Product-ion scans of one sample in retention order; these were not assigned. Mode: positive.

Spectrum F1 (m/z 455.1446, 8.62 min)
strong (>30%): 437.213 435.244 419.235
medium (5-30%): 436.216 438.275 283.155 281.152 391.246 301.154 401.221

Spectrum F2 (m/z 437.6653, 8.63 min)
strong (>30%): 419.209 303.065
medium (5-30%): 401.194 421.267 281.144 420.230 390.224 391.229 393.230 402.227

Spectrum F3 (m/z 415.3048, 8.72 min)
strong (>30%): 119.137
medium (5-30%): 295.024 133.053 397.195 277.085 395.256 369.220 396.192 247.010 127.038

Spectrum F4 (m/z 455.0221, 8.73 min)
strong (>30%): 435.229 437.215
medium (5-30%): 436.181 417.250 418.217 281.134 419.198 299.153 438.223 279.151

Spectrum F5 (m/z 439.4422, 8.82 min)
strong (>30%): 421.233
medium (5-30%): 285.138 403.219 283.150 422.243 393.236 365.198 311.220 309.187 404.259

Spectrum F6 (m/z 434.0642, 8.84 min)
strong (>30%): 277.101 415.204 279.106 397.170 251.088 305.121
medium (5-30%): 253.110 278.143 416.272 303.108

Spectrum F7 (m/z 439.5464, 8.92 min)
strong (>30%): 421.230
medium (5-30%): 422.243 403.212 285.132 393.245 227.095 311.172 381.202 281.120 283.221

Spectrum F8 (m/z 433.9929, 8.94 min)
strong (>30%): 415.167 277.107 279.099 416.244 417.198
medium (5-30%): 397.228 251.077 303.157 253.085 387.154

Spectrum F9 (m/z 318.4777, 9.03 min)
strong (>30%): 300.288 282.296
medium (5-30%): 301.279 283.252 265.243 270.282
weak (<5%): 252.281 264.307 266.200 219.002

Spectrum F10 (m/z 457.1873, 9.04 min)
strong (>30%): 437.211 439.229 438.236 421.229 419.254
medium (5-30%): 440.273 422.273 391.244 420.254 409.315

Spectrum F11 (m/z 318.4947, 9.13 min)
strong (>30%): 300.258 282.305
medium (5-30%): 301.279 219.040 265.289 264.283
weak (<5%): 252.296 283.259 270.257 135.157

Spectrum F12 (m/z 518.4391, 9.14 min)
strong (>30%): 500.246 184.051
medium (5-30%): 501.261 502.329 499.128 482.244 481.205 425.295 503.585
weak (<5%): 498.475

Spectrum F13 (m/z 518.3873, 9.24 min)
strong (>30%): 500.297 184.088 501.279
medium (5-30%): 499.213 502.233
weak (<5%): 360.256 498.457 441.245 431.447 458.299

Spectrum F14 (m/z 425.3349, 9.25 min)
strong (>30%): 389.241 407.230 405.226 408.280 171.068 396.294
medium (5-30%): 390.252 406.295 265.266 283.130

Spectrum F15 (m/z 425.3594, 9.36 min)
strong (>30%): 407.247
medium (5-30%): 406.241 408.220 396.312 389.228 405.239 265.215 285.152 283.182 379.092

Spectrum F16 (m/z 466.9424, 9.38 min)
strong (>30%): 449.196 447.250 450.246 231.065 448.201
medium (5-30%): 430.203 423.094 241.088 259.084 235.066

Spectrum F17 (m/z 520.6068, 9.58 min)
strong (>30%): 184.060 502.312
medium (5-30%): 503.303
weak (<5%): 185.035 504.261

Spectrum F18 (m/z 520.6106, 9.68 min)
strong (>30%): 184.048 502.273
medium (5-30%): 503.265
weak (<5%): 185.048 501.502 485.205 504.271 486.287 365.153

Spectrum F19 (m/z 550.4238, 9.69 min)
strong (>30%): 343.204 393.162 532.269 531.213
medium (5-30%): 341.265 513.229 344.218 533.273 530.276 394.149

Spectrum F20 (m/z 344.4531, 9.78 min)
strong (>30%): 300.280 326.268 282.294
medium (5-30%): 301.234 327.186 283.349 265.177
weak (<5%): 308.235 309.286 206.147

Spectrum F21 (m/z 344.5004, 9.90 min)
strong (>30%): 300.274
medium (5-30%): 326.249 240.182 282.228 301.282 298.268 120.134 297.242 186.197 325.204

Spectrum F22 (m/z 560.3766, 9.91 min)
strong (>30%): 542.209 543.227
medium (5-30%): 443.182 541.238 436.224 530.225 444.095 524.166 544.212 525.182

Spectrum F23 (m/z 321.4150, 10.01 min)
strong (>30%): 179.139 265.146 303.207
medium (5-30%): 123.128 261.251 180.161 253.120 175.121 215.110 304.168

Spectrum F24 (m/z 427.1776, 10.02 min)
strong (>30%): 369.251 409.259
medium (5-30%): 269.150 370.246 410.279 229.160 267.170 285.185 227.159 339.206

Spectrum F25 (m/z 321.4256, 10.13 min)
strong (>30%): 179.141 303.186 265.150
medium (5-30%): 261.230 275.240 123.097 253.194 147.120 211.094 266.141

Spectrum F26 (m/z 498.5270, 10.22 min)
strong (>30%): 480.328 481.332
medium (5-30%): 479.310 236.125 482.326
weak (<5%): 419.268

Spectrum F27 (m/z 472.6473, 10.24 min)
strong (>30%): 454.330 216.140 456.320 455.270 453.252
medium (5-30%): 198.109 437.208 313.119 217.113 435.204

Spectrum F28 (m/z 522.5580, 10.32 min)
strong (>30%): 184.055 504.326
medium (5-30%): 505.323 185.048
weak (<5%): 506.226

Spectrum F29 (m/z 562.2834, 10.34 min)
strong (>30%): 545.185 544.238 509.227 526.246 527.267
medium (5-30%): 510.218 546.176 481.277 528.212 497.249

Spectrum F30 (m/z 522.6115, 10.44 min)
strong (>30%): 504.316 184.069 505.300
medium (5-30%): 506.331

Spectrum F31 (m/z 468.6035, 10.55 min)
strong (>30%): 212.126 344.313 300.261 194.142
medium (5-30%): 282.349 326.301 176.156 450.431 195.133 345.350

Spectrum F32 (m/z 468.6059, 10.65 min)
strong (>30%): 212.171
medium (5-30%): 450.389 335.192 300.253 194.117 213.160 451.308 410.402 210.093 336.211

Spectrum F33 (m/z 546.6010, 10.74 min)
strong (>30%): 529.183 511.236 510.186 255.192 530.173
medium (5-30%): 512.267 528.264 492.330 483.322 510.306

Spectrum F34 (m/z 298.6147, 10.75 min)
strong (>30%): 279.179 274.709
medium (5-30%): 104.991 287.178 261.147 166.115 171.083 107.115
weak (<5%): 183.209 278.270

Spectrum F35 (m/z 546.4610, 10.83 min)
strong (>30%): 529.236 526.283 527.248 255.171 528.223 511.236 499.272
medium (5-30%): 530.271 510.238 483.263

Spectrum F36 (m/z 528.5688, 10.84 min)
strong (>30%): 510.258 255.119 511.233
medium (5-30%): 335.221 254.145 482.269 422.245 483.274 229.191 485.272

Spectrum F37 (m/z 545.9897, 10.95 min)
strong (>30%): 529.267 528.248 255.164 335.221 511.220
medium (5-30%): 526.248 530.267 510.264 499.272 465.266

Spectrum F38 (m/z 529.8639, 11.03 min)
strong (>30%): 510.290 511.259 512.251 335.224
medium (5-30%): 411.358 513.256 482.286 336.219 229.206 462.220

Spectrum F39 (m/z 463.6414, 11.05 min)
strong (>30%): 337.130 338.108 445.212 427.219 385.267 255.185 339.069 253.183
medium (5-30%): 377.198 444.277

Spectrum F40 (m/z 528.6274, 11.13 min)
strong (>30%): 511.253 510.287 512.232
medium (5-30%): 335.229 229.187 311.228 361.178 498.245 484.237 513.245

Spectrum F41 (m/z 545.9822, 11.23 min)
strong (>30%): 526.274 528.243 527.235 508.276 529.226
medium (5-30%): 510.265 511.206 509.259 255.171 482.266

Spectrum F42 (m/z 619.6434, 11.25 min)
strong (>30%): 499.350
medium (5-30%): 500.325 539.326
weak (<5%): 561.347 265.097 585.351 603.288 501.248 540.295 562.404

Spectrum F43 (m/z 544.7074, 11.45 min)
strong (>30%): 526.263 527.209
medium (5-30%): 442.228 528.248 443.212 510.278 508.240 525.306 255.226 420.326

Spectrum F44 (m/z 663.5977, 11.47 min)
strong (>30%): 543.341
medium (5-30%): 544.362 607.302 644.335
weak (<5%): 481.142 645.334 482.185 626.323 549.205 583.252

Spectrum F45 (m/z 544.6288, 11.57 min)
strong (>30%): 528.230 526.285 323.213 510.270 527.238 508.207
medium (5-30%): 529.228 509.177 511.137 325.223

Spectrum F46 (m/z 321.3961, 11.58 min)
strong (>30%): 303.204 265.164 179.125
medium (5-30%): 304.227 261.223 121.102 253.137 123.072 219.149 149.103

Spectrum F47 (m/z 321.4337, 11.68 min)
strong (>30%): 303.227 179.181 265.198
medium (5-30%): 261.251 187.166 145.126 304.188 253.288 109.146 193.013

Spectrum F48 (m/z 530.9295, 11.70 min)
strong (>30%): 511.250 512.254 501.264
medium (5-30%): 513.255 483.268 485.273 336.192 324.189 484.263 405.235

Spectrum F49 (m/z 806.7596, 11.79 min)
strong (>30%): 645.269 384.162 545.208 646.246
medium (5-30%): 385.166 546.183 266.104 647.242 402.192
weak (<5%): 284.133

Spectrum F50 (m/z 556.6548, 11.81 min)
strong (>30%): 381.111 540.210 286.003 260.005 538.181 439.380 526.273 256.059 402.251 510.102

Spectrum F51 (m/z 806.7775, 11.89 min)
strong (>30%): 645.268 384.149 545.215 646.242
medium (5-30%): 385.128 546.164 266.136 647.240 402.197 284.106

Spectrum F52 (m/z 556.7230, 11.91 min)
strong (>30%): 420.242 538.276 380.185
medium (5-30%): 421.180 389.221 459.214 539.241 286.070 486.275 536.380

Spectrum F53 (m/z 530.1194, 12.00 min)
strong (>30%): 462.233 512.265 513.250 323.263
medium (5-30%): 463.242 295.260 305.262 281.257 495.263 422.250

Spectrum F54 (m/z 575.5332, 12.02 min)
strong (>30%): 455.273 556.279 456.364 476.259 557.245 495.241
medium (5-30%): 530.241 558.277 542.210 565.588

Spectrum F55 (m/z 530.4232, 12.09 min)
strong (>30%): 462.236 512.264 513.245
medium (5-30%): 323.208 305.193 463.182 514.235 495.245 494.288 324.251

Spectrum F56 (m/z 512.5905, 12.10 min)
strong (>30%): 323.223 335.197 406.262 295.187 495.300
medium (5-30%): 297.204 227.104 494.248 324.206 305.144

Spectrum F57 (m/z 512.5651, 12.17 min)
strong (>30%): 323.204 335.211 495.237 494.260 324.250 297.270
medium (5-30%): 305.240 484.283 377.235 295.278

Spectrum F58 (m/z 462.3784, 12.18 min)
strong (>30%): 255.177 314.095 445.193
medium (5-30%): 444.293 443.264 256.137 427.183 315.064 446.212 425.294

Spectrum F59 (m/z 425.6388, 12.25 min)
strong (>30%): 407.259
medium (5-30%): 408.259 231.115 189.127 397.277 389.190 379.273 213.148 337.201
weak (<5%): 175.169

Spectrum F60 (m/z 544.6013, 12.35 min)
strong (>30%): 526.237
medium (5-30%): 527.207 420.235 508.267 509.249 281.178 498.226 510.202 375.136 393.193

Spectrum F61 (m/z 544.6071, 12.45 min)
strong (>30%): 526.245 527.228
medium (5-30%): 508.245 281.198 420.186 375.235 509.204 528.208 516.323 438.197

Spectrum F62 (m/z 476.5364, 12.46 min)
strong (>30%): 255.113 459.244 325.134 458.291 307.172 227.173 440.228 328.127 430.168 415.206

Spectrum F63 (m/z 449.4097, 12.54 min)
strong (>30%): 433.241 431.322 310.265 348.085 325.189 211.840 325.391 432.297 337.141 239.084

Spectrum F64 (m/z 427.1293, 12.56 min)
strong (>30%): 409.244 285.188
medium (5-30%): 410.271 408.277 407.273 339.223 391.269 186.144
weak (<5%): 286.207 283.118

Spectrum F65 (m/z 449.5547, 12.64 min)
strong (>30%): 413.260 431.263 430.277 433.204
medium (5-30%): 438.182 432.308 252.144 395.179 312.178 414.213

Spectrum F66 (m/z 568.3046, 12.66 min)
strong (>30%): 549.253 548.336 550.221 419.229 289.092 552.242 551.238 540.368 259.061 461.317

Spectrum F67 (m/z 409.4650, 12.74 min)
strong (>30%): 391.278 229.162 339.168 267.176 381.294 285.176 283.162 187.124
medium (5-30%): 231.205 351.275

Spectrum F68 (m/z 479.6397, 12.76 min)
strong (>30%): 462.334 461.219 463.245 438.410 355.200
medium (5-30%): 451.300 443.203 434.311 433.245 435.374

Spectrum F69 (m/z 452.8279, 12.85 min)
strong (>30%): 312.366
medium (5-30%): 313.385 172.181 184.211
weak (<5%): 314.300

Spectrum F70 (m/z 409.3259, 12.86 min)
strong (>30%): 284.179 285.175 391.302 267.170
medium (5-30%): 365.272 283.179 265.178 307.180 227.140 209.120

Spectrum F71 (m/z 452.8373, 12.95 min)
strong (>30%): 312.374
medium (5-30%): 411.188 313.391 325.141 309.153 413.197 310.365 433.294 432.314 432.879

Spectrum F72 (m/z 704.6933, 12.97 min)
strong (>30%): 364.169 591.300 477.236
medium (5-30%): 592.277 365.195 232.107 382.189 478.305
weak (<5%): 593.279 366.193

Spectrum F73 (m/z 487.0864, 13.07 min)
strong (>30%): 209.052 315.208
medium (5-30%): 316.209 167.065 210.062 441.143
weak (<5%): 261.287 191.121 227.011 445.287

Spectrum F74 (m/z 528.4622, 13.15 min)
strong (>30%): 323.201 458.175 510.228 456.194 253.133
medium (5-30%): 324.247 459.187 305.234 511.255 457.195

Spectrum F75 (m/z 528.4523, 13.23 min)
strong (>30%): 323.219 458.172 447.269 510.251 253.168
medium (5-30%): 511.249 449.233 324.217 456.274 305.216

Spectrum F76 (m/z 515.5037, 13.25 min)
strong (>30%): 395.329
medium (5-30%): 435.273 396.349 436.279 347.289
weak (<5%): 495.292 283.331 391.306 397.253 411.289

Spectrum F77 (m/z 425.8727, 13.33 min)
strong (>30%): 407.299 409.273 283.172 255.139 285.165 379.241 397.259 408.269
medium (5-30%): 299.159 381.295

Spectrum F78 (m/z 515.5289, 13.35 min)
strong (>30%): 395.357 435.347
medium (5-30%): 496.338 396.287 497.276 411.365 240.305 453.219 347.213 283.310

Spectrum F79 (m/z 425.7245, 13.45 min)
strong (>30%): 407.264 408.235 283.153 409.205 406.301
medium (5-30%): 299.158 255.208 301.190 379.220 281.162

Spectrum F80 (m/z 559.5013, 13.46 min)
strong (>30%): 439.326
medium (5-30%): 440.376 479.373 480.375 540.189
weak (<5%): 471.224 541.274 441.318 549.074 539.241

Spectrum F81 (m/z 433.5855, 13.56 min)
strong (>30%): 312.336 429.295 414.025 311.291 391.210 416.116 410.460 378.273 377.303 416.307

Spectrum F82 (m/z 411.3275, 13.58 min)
strong (>30%): 353.274
medium (5-30%): 354.255 269.187 393.279 341.273 229.164 191.120 285.197 287.177 270.188

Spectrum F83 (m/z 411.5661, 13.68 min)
strong (>30%): 353.249
medium (5-30%): 354.318 269.129 393.292 285.161 341.367 309.204 227.128 229.092 270.119

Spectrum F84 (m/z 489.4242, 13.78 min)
strong (>30%): 209.030
medium (5-30%): 487.350 167.061 210.018 419.317
weak (<5%): 471.343 305.103 190.995 445.289 447.270

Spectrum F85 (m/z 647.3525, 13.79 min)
strong (>30%): 527.369
medium (5-30%): 528.337 645.443 643.428 567.340 613.306 441.303 529.370
weak (<5%): 591.310 644.474

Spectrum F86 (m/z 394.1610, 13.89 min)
strong (>30%): 268.129 269.191 377.289 293.203 311.212
medium (5-30%): 251.136 267.176 211.126 199.097 173.125

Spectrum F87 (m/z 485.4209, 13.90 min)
strong (>30%): 466.272 411.268 467.224 469.276 373.154 255.251 274.290 257.803 441.277 483.430

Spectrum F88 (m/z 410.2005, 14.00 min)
strong (>30%): 285.164
medium (5-30%): 339.174 283.169 286.143 189.064 391.217 284.163 217.136 311.191 133.140

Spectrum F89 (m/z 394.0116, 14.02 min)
strong (>30%): 268.134 269.136 377.315
medium (5-30%): 267.219 375.296 173.144 335.219 311.188 293.187 251.169

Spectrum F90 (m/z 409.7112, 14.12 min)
strong (>30%): 285.157 339.230 283.148 353.229 391.219
medium (5-30%): 284.137 269.197 189.097 393.226 267.173

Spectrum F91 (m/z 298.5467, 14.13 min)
strong (>30%): 279.153 214.101 183.068 281.046 239.271 268.334 141.026 205.053 263.022 255.116

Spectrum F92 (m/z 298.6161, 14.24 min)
strong (>30%): 279.068 270.217 185.959 275.211 230.930 239.239 270.900 186.957 269.900 263.147

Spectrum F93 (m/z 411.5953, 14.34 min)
strong (>30%): 393.273 394.315
medium (5-30%): 269.187 268.159 335.262 283.204 267.158 309.176
weak (<5%): 375.254 251.150

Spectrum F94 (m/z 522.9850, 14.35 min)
strong (>30%): 298.359
medium (5-30%): 299.361 271.330 240.970
weak (<5%): 477.446 478.273 261.084 220.087 463.053 351.053

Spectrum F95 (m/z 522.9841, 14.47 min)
strong (>30%): 298.342 270.280
medium (5-30%): 465.380 477.325 463.225 507.233 478.414 271.227 296.334 505.329

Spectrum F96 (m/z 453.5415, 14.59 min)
strong (>30%): 312.377
medium (5-30%): 435.112 407.269 435.343 197.119 239.127 436.324 310.324 394.320 434.270

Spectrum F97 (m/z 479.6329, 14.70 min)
strong (>30%): 197.096
medium (5-30%): 209.072 460.367 463.276 198.098 462.349 461.146 283.143 352.238 420.268

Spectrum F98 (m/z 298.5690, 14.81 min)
strong (>30%): 242.054 205.084 252.053 253.108 279.230 268.312 153.048 283.085
medium (5-30%): 278.740 133.146

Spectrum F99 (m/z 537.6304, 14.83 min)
strong (>30%): 255.131
medium (5-30%): 197.076 491.362 256.124 213.026
weak (<5%): 198.120 492.351

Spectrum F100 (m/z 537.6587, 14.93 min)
strong (>30%): 255.122
medium (5-30%): 197.076 256.098 213.074 491.406
weak (<5%): 497.215 519.385 251.067 477.399 407.116

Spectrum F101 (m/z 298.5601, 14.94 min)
strong (>30%): 219.095 269.232 296.335 141.178 280.245 161.023 254.050 174.991 196.960 279.233

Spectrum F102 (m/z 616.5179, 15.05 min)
strong (>30%): 598.377 599.358 472.332
medium (5-30%): 572.437 473.377 600.438
weak (<5%): 474.285 323.254 574.334 573.268

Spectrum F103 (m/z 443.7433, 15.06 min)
strong (>30%): 261.084 399.357 427.194 217.142 383.302
medium (5-30%): 426.319 367.148 385.327 337.144 299.170

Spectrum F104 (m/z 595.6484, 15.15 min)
strong (>30%): 313.173
medium (5-30%): 255.116 271.161 314.207
weak (<5%): 213.098 272.142 256.159

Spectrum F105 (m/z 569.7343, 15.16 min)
strong (>30%): 313.198
medium (5-30%): 271.109 371.247 255.103 535.357 312.347 314.150 523.275 327.179 551.356

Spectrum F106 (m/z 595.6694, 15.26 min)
strong (>30%): 313.178 255.123
medium (5-30%): 271.123 314.117
weak (<5%): 256.100 509.190 577.222 213.121

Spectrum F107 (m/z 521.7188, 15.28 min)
strong (>30%): 461.367 239.075
medium (5-30%): 462.313 503.238 463.386 240.096 504.311 185.189 403.362
weak (<5%): 481.284

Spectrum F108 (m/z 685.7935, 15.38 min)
strong (>30%): 683.369 553.303 657.310 288.116 495.460 515.474 651.365 615.335 265.053 589.338

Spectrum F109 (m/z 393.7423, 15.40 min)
strong (>30%): 268.164 269.162
medium (5-30%): 267.185 335.264 199.109 251.183 211.125 309.206
weak (<5%): 336.252 375.309

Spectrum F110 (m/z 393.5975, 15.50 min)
strong (>30%): 268.163 269.146
medium (5-30%): 267.141 335.237 211.156 251.182 171.072 375.289
weak (<5%): 253.132 270.190

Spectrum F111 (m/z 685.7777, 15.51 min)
strong (>30%): 657.553 339.272 443.210 431.124
medium (5-30%): 434.335 613.590 615.334 648.428 389.210 683.210

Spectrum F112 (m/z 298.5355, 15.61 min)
strong (>30%): 279.991 251.073 148.022 125.053 256.146 167.053
medium (5-30%): 113.017 163.146 137.178 139.170

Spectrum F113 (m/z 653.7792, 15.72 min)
strong (>30%): 371.212 317.198 313.175
medium (5-30%): 373.233 329.172 372.263 271.183 318.194 330.160
weak (<5%): 651.470

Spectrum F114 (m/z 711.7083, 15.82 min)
strong (>30%): 429.289 371.230
medium (5-30%): 387.200 430.286 329.123 664.352 372.224
weak (<5%): 709.485 665.404 388.168

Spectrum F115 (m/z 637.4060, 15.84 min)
strong (>30%): 577.419 355.177
medium (5-30%): 578.418 297.134 519.410 295.187 579.435 356.241 520.451 535.465

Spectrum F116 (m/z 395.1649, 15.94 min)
strong (>30%): 269.173
medium (5-30%): 377.290 311.243 271.215 270.169 337.263 251.171 293.213 268.155 177.132

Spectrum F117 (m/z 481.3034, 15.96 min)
strong (>30%): 355.181
medium (5-30%): 356.210 325.148 283.135
weak (<5%): 326.163 435.231 465.266 462.362 466.304 441.228

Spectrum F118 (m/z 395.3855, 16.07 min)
strong (>30%): 269.158 268.153 377.285
medium (5-30%): 311.181 293.167 267.112 337.233 307.179 335.205 349.203

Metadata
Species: Fungi
Mass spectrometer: amaZon X
Preparation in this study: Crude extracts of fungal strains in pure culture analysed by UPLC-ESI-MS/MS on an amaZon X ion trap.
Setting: root endosphere isolate
Material: crude extract of pure fungal culture
Method: UPLC-ESI-MS/MS, amaZon X
Project: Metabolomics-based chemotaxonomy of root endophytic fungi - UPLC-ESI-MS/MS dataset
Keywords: Endophytes, Fungi
Repository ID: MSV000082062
